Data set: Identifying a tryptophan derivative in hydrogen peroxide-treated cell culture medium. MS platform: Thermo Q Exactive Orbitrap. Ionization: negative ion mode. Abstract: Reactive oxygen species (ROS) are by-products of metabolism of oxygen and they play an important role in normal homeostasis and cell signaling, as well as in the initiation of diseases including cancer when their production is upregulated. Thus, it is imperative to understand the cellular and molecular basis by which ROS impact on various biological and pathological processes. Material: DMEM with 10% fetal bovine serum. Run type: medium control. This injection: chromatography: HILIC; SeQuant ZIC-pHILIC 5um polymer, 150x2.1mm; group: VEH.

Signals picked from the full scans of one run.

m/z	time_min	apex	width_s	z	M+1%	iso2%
333.076	11.04	2.1e5	11	1	6	6
114.935	11.04	1.4e5	285	-	-	-
95.975	11.04	8.7e4	8	-	-	-
361.008	11.04	8.0e4	14	-	-	-
288.076	11.04	7.3e4	7	-	-	-
145.050	11.04	7.0e4	13	-	-	-
232.065	11.04	6.9e4	11	-	-	-
331.069	11.04	5.6e4	11	1	22	-
212.053	11.04	3.6e4	11	-	-	-
281.978	11.04	3.5e4	8	-	-	-
327.130	11.04	3.3e4	9	-	-	-
336.142	11.04	3.2e4	11	-	-	-
328.059	11.04	3.1e4	10	-	-	-
232.081	11.04	3.0e4	8	-	-	-
221.800	11.04	2.9e4	27	-	-	-
192.069	11.04	2.6e4	11	-	-	-
438.985	11.04	2.2e4	8	-	-	-
329.062	11.04	2.2e4	10	-	-	-
118.079	11.04	2.1e4	15	-	-	-
402.022	11.04	2.1e4	12	-	-	-
231.062	11.06	1.9e5	10	-	-	-
233.069	11.06	1.6e5	10	-	-	-
125.898	11.06	1.3e5	73	1	13	62
191.066	11.06	1.0e5	11	-	-	-
234.072	11.06	7.2e4	11	-	-	-
367.106	11.06	6.3e4	11	-	-	-
191.055	11.06	5.1e4	18	-	-	-
237.082	11.06	4.8e4	8	-	-	-
180.089	11.06	3.7e4	11	-	-	-
345.129	11.06	2.8e4	10	-	-	-
190.063	11.06	2.4e4	10	-	-	-
125.899	11.09	2.1e5	71	1	8	39
161.056	11.09	7.3e4	15	-	-	-
188.056	11.09	5.2e4	11	-	-	-
281.081	11.09	4.6e4	9	-	-	-
329.139	11.09	3.5e4	10	-	-	-
305.149	11.09	3.3e4	9	-	-	-
189.059	11.09	3.3e4	10	-	-	-
114.937	11.09	3.1e4	53	-	-	-
506.144	11.09	2.8e4	9	-	-	-
